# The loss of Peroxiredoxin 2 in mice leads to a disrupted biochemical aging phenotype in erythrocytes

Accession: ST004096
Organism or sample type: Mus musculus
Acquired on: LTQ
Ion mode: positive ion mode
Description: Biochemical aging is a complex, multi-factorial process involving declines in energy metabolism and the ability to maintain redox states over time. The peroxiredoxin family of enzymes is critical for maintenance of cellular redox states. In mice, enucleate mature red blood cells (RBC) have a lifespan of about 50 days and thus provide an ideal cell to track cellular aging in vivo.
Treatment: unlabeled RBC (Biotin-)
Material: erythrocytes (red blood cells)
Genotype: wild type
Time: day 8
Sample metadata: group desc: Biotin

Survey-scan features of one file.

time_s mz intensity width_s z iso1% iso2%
381 805.1 8.6e4 3 - - -
382 394.5 1.9e5 4 - - -
383 135.2 2.3e5 12 - - -
383 151.1 2.5e5 18 - - -
383 195.3 2.1e5 6 - - -
383 150.1 1.3e5 17 - - -
383 168.1 1.2e5 34 - - -
383 152.1 1.2e5 18 - - -
385 185.1 8.3e4 29 - - -
385 195.8 9.9e5 14 - - -
387 164.0 2.1e5 22 - - -
390 394.5 2.1e5 6 - - -
392 209.8 1.8e5 25 - - -
394 148.1 2.2e5 2 - - -
394 147.1 1.0e5 32 - - -
394 195.2 1.2e5 4 - - -
414 148.1 1.5e5 2 - - -
415 279.0 1.5e5 2 - - -
426 394.5 1.2e5 7 - - -
433 148.1 8.3e4 2 - - -
